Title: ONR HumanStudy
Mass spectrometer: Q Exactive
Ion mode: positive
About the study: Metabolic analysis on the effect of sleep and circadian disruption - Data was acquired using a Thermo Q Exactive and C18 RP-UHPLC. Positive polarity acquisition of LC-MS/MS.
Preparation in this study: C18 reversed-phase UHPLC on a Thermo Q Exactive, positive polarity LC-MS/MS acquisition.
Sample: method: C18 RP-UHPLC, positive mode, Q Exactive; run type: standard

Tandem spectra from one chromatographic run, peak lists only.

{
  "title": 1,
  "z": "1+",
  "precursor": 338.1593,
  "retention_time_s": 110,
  "mz": [95.0593,164.1066,248.1285,260.9105,297.8768,315.8856,320.1476,321.1561,322.1588,338.1584],
  "intensity": [6.0,95.6,7.9,5.8,8.5,61.5,100.0,27.9,7.1,63.3]
}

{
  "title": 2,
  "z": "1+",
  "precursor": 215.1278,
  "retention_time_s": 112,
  "mz": [66.9400,74.0972,84.9602,86.0609,95.0861,127.1259,155.0717,174.8056,192.9487,193.9503,198.1153,203.9352,213.1164,215.1287],
  "intensity": [0.8,3.5,0.8,1.7,0.8,0.9,1.5,0.9,6.4,5.3,3.4,1.4,3.8,100.0]
}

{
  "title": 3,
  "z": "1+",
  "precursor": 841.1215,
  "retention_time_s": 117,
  "mz": [293.0127,294.0151,301.0397,301.0718,302.0743],
  "intensity": [37.8,3.9,4.8,100.0,14.5]
}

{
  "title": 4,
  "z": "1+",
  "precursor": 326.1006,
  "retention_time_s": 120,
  "mz": [224.0729,263.9037,270.0792,281.9196,282.0792,286.9236,298.0695,299.0774,326.1011],
  "intensity": [5.8,78.9,15.6,18.2,21.3,7.3,43.5,4.7,100.0]
}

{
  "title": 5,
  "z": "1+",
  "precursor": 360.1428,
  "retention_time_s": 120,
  "mz": [107.9117,164.1988,238.0861,239.0925,256.0985,282.0758,284.1270,285.1313,310.1089,316.1584,338.9155],
  "intensity": [3.5,4.1,87.5,18.8,7.9,26.0,100.0,27.0,6.2,20.2,8.8]
}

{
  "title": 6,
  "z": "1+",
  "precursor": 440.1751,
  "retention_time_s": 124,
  "mz": [87.8714,121.0486,121.0648,225.1411,226.1477,239.9376,253.1356,254.1447,255.1504,271.3205,286.1346,440.1755],
  "intensity": [2.6,2.1,2.3,9.8,4.2,2.9,5.4,11.8,2.9,2.5,4.0,100.0]
}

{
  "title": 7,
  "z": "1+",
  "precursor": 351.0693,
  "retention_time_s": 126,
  "mz": [173.0945,174.1009,205.0845,206.0905,287.1104,351.0687],
  "intensity": [38.1,5.2,51.3,6.5,2.1,100.0]
}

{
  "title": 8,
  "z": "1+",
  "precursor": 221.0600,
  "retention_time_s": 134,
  "mz": [108.0681,185.0821,186.0899,187.0935,221.0586],
  "intensity": [3.6,14.5,44.3,5.2,100.0]
}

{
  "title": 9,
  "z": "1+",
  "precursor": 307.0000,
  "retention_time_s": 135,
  "mz": [59.9693,307.0015],
  "intensity": [0.5,100.0]
}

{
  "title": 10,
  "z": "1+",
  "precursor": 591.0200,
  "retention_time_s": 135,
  "mz": [307.0016,308.0042,308.9985],
  "intensity": [100.0,11.3,22.5]
}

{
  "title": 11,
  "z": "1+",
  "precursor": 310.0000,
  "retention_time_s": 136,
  "mz": [108.0452,156.0123,233.9540,238.0888,248.2046,264.9090,272.1882,286.9242,310.0011],
  "intensity": [2.2,1.7,2.7,2.0,1.2,1.3,1.4,2.9,100.0]
}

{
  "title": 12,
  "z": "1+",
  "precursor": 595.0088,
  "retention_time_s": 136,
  "mz": [307.0015,308.0043,308.9483,308.9984,310.0010,311.0015],
  "intensity": [23.8,12.7,3.0,100.0,25.1,11.6]
}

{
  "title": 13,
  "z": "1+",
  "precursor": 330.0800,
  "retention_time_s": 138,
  "mz": [92.0503,108.0442,156.0112,157.0157,285.0199,286.0280,287.0169],
  "intensity": [7.2,16.2,100.0,4.0,41.3,7.6,13.9]
}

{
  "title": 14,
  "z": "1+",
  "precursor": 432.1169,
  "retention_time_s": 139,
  "mz": [60.0548,121.0866,188.0924,254.1450,286.1346,432.1155],
  "intensity": [3.2,3.1,3.5,18.6,19.6,100.0]
}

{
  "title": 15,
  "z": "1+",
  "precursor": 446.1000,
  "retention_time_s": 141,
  "mz": [78.9804,106.9654,152.1073,253.1360,254.1440,269.1324,286.1343,348.7707,406.2763,446.1048],
  "intensity": [3.9,3.4,3.9,8.8,16.3,5.2,15.6,3.9,4.2,100.0]
}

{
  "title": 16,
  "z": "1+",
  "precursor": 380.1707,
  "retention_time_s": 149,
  "mz": [191.0965,206.1174,207.1207,320.1515,335.8694],
  "intensity": [10.8,100.0,12.9,3.4,3.1]
}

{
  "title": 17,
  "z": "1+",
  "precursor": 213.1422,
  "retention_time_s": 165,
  "mz": [83.0223,84.9604,88.0756,129.0476,131.0281,145.0429,149.9420,149.9622,167.9731,172.9791,195.1167,195.1339,197.1129,213.1416],
  "intensity": [14.2,10.6,29.3,20.0,6.3,32.1,16.1,5.7,5.5,6.2,4.8,19.7,11.7,100.0]
}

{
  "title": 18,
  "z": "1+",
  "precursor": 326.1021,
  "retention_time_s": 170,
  "mz": [58.0658,59.0497,254.0845,263.1918,263.9047,281.9208,286.9244,298.0691,299.0779,309.2308,312.3262,326.1010],
  "intensity": [7.6,41.1,27.4,6.2,95.1,23.2,13.3,62.4,9.7,6.2,6.2,100.0]
}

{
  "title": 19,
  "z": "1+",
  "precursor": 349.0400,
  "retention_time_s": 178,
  "mz": [108.0454,154.0622,156.0110,156.0766,218.0250,311.0794,330.0530,333.0678,339.0654,349.0356],
  "intensity": [15.4,6.7,24.3,19.2,6.3,45.8,100.0,7.4,6.8,23.0]
}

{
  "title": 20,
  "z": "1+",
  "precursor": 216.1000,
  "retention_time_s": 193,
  "mz": [88.9691,123.0811,128.9508,146.9630,151.9411,155.0720,173.0820,176.9718,188.1071,194.9436,194.9824,198.1142,200.1309,212.9547],
  "intensity": [5.4,3.7,26.2,15.0,5.6,12.8,4.0,100.0,24.6,38.3,37.6,5.1,11.2,4.7]
}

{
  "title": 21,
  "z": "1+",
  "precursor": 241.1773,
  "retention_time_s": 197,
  "mz": [67.9770,119.1361,131.9749,159.9704,177.9577,178.9757,194.9462,199.9987,217.9626,218.0080,241.1769],
  "intensity": [3.5,3.6,4.9,7.7,4.2,4.3,24.5,6.8,14.7,4.9,100.0]
}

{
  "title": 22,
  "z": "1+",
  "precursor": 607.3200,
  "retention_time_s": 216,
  "mz": [84.0814,91.0550,105.0708,134.9683,233.1356,234.1382,246.8465,251.1366,278.1894,279.1924],
  "intensity": [3.5,3.8,4.1,3.2,18.6,4.9,3.2,3.6,100.0,27.2]
}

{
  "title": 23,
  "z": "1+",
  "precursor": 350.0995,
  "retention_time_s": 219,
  "mz": [149.1354,276.2538,334.1094,350.0995],
  "intensity": [1.3,1.1,6.5,100.0]
}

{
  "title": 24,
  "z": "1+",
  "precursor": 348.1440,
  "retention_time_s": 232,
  "mz": [50.9150,83.9152,190.0875,218.1203,255.8034,320.1154,348.1439],
  "intensity": [3.2,3.8,5.0,18.6,4.7,12.4,100.0]
}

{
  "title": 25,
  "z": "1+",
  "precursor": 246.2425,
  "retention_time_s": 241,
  "mz": [124.0870,125.0906,128.9520,146.9618,153.9571,176.9722,194.9855,204.9689,206.9514,224.9624,228.1249,228.2351,230.1401,246.2421],
  "intensity": [100.0,3.3,14.5,7.3,3.6,35.5,18.5,9.2,11.8,17.5,3.4,4.2,8.0,82.5]
}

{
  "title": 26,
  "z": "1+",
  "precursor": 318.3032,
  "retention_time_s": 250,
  "mz": [54.0312,80.9484,86.9103,88.0765,102.0922,114.0733,128.0800,174.1863,256.2629,257.2679,282.2636,283.2648,318.3028],
  "intensity": [2.2,3.6,2.5,13.4,3.8,4.5,2.5,2.7,54.9,7.6,16.5,4.0,100.0]
}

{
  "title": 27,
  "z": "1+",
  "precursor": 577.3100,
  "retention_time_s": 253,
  "mz": [91.0551,105.0708,117.0709,233.1321,234.1395,278.1607,278.1895,279.1926],
  "intensity": [6.1,6.5,6.1,17.8,4.7,5.0,100.0,23.5]
}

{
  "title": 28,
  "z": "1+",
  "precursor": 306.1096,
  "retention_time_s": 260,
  "mz": [192.9135,196.1166,200.1557,202.8973,210.9233,220.9060,238.9200,243.9259,255.8822,267.1137,306.1087],
  "intensity": [3.2,1.8,1.6,5.7,1.9,40.1,9.4,9.7,3.4,2.9,100.0]
}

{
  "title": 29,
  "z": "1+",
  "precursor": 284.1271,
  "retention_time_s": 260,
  "mz": [109.1020,220.9093,233.9026,261.8960,266.1169,267.0854,267.1119,268.1155,284.1272],
  "intensity": [2.5,7.8,2.4,4.5,26.6,2.8,62.5,14.7,100.0]
}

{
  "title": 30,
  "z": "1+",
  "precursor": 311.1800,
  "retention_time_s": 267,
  "mz": [57.0706,73.0290,111.0444,153.0563,156.0123,156.0781,209.1172,210.1203,237.1116,238.1191,248.9035,255.1220,266.0801,284.0949],
  "intensity": [10.6,10.4,4.7,4.3,4.6,4.6,100.0,19.0,88.9,12.9,10.8,18.4,17.8,15.5]
}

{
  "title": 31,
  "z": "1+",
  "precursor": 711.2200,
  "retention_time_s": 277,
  "mz": [316.0848,334.0953,370.0594,398.0909,399.0941,416.1013,417.1045],
  "intensity": [15.6,5.2,5.9,100.0,23.9,30.5,7.4]
}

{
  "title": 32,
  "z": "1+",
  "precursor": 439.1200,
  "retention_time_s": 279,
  "mz": [298.0795,316.0848,317.0881,328.0907,334.0955,346.1014,370.0588,398.0410,398.0908,399.0942,416.1014,417.1053],
  "intensity": [4.8,34.1,6.9,4.4,12.0,3.3,8.0,4.3,100.0,26.5,27.0,7.7]
}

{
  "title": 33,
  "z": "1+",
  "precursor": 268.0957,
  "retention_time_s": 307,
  "mz": [57.0703,73.0286,98.9841,116.9959,155.0488,212.1107,268.0959],
  "intensity": [3.9,8.8,100.0,3.1,7.5,3.7,26.4]
}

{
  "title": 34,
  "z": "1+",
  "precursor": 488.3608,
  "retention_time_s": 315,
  "mz": [57.0706,89.0597,121.0661,133.0876,147.0826,165.0932,177.1127,184.9131,209.1211,233.1929,277.2196,278.2246,359.2130,471.3395],
  "intensity": [36.1,100.0,44.4,60.4,8.7,31.5,10.1,7.1,8.0,9.6,30.9,9.6,37.9,16.6]
}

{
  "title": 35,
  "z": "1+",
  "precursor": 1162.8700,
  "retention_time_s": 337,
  "mz": [86.0965,125.0001,146.9818,184.0734,185.0771],
  "intensity": [19.0,4.0,21.4,100.0,4.9]
}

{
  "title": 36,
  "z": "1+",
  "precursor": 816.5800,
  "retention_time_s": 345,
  "mz": [57.0703,69.0702,71.0858,86.0964,124.9999,146.9818,184.0734,185.0770,186.0779],
  "intensity": [4.1,3.6,3.5,22.9,3.3,20.1,100.0,9.7,3.5]
}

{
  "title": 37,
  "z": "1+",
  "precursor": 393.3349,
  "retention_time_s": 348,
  "mz": [57.0706,71.0862,86.0972,125.0013,184.0735,262.2524,263.2594,264.2691],
  "intensity": [11.3,3.3,12.3,4.4,100.0,23.8,3.7,15.3]
}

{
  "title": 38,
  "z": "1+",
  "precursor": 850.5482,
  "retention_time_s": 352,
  "mz": [71.0863,86.0964,125.0016,146.9818,184.0734,185.0770,599.5119,782.5807],
  "intensity": [3.4,29.4,4.1,53.6,100.0,6.7,5.0,3.9]
}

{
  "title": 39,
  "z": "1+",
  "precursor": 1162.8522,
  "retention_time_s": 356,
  "mz": [86.0965,146.9818,184.0735,185.0795],
  "intensity": [24.4,29.4,100.0,4.9]
}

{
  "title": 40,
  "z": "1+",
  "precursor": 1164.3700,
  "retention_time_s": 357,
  "mz": [86.0964,146.9819,184.0733],
  "intensity": [20.6,26.8,100.0]
}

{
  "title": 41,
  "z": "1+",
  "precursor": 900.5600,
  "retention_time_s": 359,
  "mz": [57.0707,67.0547,83.0862,86.0973,146.9818,184.0735,284.9056,649.5248],
  "intensity": [8.4,4.1,6.8,69.1,100.0,73.3,4.0,7.5]
}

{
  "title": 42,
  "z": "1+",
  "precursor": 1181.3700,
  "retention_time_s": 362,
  "mz": [69.0706,71.0733,79.0948,81.0708,86.0966,95.0862,97.1015,129.1371,146.9819,184.0733,185.0794,194.1646,198.0903],
  "intensity": [4.1,3.0,3.1,6.6,49.2,6.1,3.4,3.1,90.9,100.0,5.1,3.3,4.2]
}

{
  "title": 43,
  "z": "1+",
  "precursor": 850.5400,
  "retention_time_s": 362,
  "mz": [57.0707,81.0706,86.0964,91.0572,95.0864,125.0015,146.9818,184.0734,185.0791,285.0133,599.5015,600.5152,782.5675,783.5858],
  "intensity": [4.0,4.6,34.8,6.3,4.5,4.3,68.3,100.0,4.4,4.1,8.0,4.4,8.6,5.7]
}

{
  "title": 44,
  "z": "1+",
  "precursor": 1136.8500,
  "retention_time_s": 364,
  "mz": [71.0863,81.0706,86.0966,94.1026,111.0936,146.9819,166.1561,184.0748,490.5229,643.5573,808.5986],
  "intensity": [3.9,5.7,33.4,3.7,3.9,100.0,3.9,12.5,4.6,4.7,5.6]
}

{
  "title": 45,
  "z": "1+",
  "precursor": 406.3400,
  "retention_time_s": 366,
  "mz": [57.0707,69.0705,81.0706,85.1019,86.0973,184.0735,185.0790,262.2568,264.2685,360.3309,361.3311],
  "intensity": [9.7,3.5,3.2,3.1,17.3,100.0,4.0,12.8,20.3,14.4,3.2]
}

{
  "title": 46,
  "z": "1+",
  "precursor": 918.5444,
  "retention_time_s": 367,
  "mz": [59.0610,70.0742,81.0707,86.0964,88.0478,95.0863,146.9817,170.2176,246.1720,287.9225,599.5143,723.4960,782.5868,837.5604],
  "intensity": [3.3,3.1,5.9,41.5,3.8,4.5,100.0,3.4,4.3,4.0,15.2,4.3,6.9,4.2]
}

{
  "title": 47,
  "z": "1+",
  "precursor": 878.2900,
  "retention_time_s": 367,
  "mz": [86.0965,146.9818,181.0715,184.0735,185.0793,223.0669,237.0790,238.0798,239.0804,311.1033],
  "intensity": [12.9,23.4,5.4,32.1,3.8,4.8,100.0,18.2,5.1,4.5]
}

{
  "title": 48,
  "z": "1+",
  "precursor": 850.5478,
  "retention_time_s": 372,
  "mz": [57.0707,81.0706,83.0860,85.1019,86.0965,95.0864,125.0012,146.9818,184.0734,577.5299,599.5018,723.5080,782.5644,783.5739],
  "intensity": [5.2,6.8,3.1,4.7,52.8,6.5,5.5,100.0,96.8,6.1,10.5,7.9,11.0,5.0]
}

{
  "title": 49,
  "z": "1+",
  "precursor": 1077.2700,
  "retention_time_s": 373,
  "mz": [73.0473,91.0574,146.9837,167.0571,285.0132,286.0129,287.0102,299.0650,300.0642,301.0653,356.0771,357.0737,358.0742,361.0296],
  "intensity": [19.9,100.0,38.4,10.6,23.1,11.6,21.4,32.4,16.6,28.7,27.7,32.5,10.6,12.4]
}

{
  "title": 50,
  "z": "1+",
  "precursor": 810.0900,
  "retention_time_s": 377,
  "mz": [86.0964,124.9999,146.9818,184.0734,185.0769,626.5189],
  "intensity": [21.9,5.0,26.0,100.0,3.9,3.3]
}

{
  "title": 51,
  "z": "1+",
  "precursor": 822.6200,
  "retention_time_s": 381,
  "mz": [86.0964,125.0012,146.9817,184.0504,184.0733,185.0790],
  "intensity": [23.7,3.7,28.2,3.3,100.0,3.3]
}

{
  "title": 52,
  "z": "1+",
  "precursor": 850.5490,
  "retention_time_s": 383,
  "mz": [57.0707,71.0863,81.0707,83.0864,86.0964,95.0863,146.9817,184.0733,577.5300,599.4985,600.5136,723.5063,782.5618,783.5834],
  "intensity": [7.6,5.6,6.0,5.2,45.4,6.6,100.0,74.6,6.5,11.4,6.4,6.5,8.4,7.9]
}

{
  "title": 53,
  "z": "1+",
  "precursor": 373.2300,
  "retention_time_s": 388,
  "mz": [90.9766,222.1239,327.2270,328.2342],
  "intensity": [100.0,5.6,87.5,9.1]
}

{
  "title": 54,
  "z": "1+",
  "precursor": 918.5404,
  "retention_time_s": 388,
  "mz": [71.0863,81.0704,86.0964,95.0860,146.9819,577.5270,599.5126,600.5104,782.5822],
  "intensity": [8.3,3.9,37.9,4.2,100.0,3.8,11.7,3.7,9.6]
}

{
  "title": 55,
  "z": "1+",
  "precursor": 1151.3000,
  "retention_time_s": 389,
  "mz": [73.0471,91.0573,93.0550,146.9836,167.0554,184.0734,285.0084,299.0656,301.0587,355.0687,356.0714,357.0684,359.0343,361.0267],
  "intensity": [19.4,100.0,13.7,13.5,20.8,22.3,16.2,24.3,18.4,20.4,18.2,36.9,15.4,23.8]
}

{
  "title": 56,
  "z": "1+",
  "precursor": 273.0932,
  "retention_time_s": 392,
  "mz": [74.9888,97.0662,150.1041,273.0939],
  "intensity": [1.1,1.0,5.6,100.0]
}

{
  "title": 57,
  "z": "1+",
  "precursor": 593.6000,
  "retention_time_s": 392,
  "mz": [297.2342,309.3259,310.3148,310.7778,311.3176,327.3423,512.3067],
  "intensity": [3.6,30.3,100.0,3.5,24.4,21.2,3.7]
}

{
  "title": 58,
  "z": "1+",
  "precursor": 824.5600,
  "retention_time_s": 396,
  "mz": [86.0964,125.0012,146.9817,162.9556,184.0734,185.0793],
  "intensity": [23.6,6.0,14.0,7.4,100.0,5.8]
}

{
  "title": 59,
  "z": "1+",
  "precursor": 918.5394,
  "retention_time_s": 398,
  "mz": [57.0706,69.0706,81.0707,86.0964,95.0863,97.1019,109.1020,146.9818,599.5083,600.5111,782.5832,783.5848],
  "intensity": [3.2,4.3,3.1,47.3,8.3,3.1,3.9,100.0,10.3,3.8,11.3,4.6]
}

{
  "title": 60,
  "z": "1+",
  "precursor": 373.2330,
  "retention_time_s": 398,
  "mz": [59.0497,90.9766,93.0788,201.1747,327.2260,328.2345,333.6736,373.2361],
  "intensity": [4.5,100.0,3.8,4.6,73.4,24.0,4.8,15.1]
}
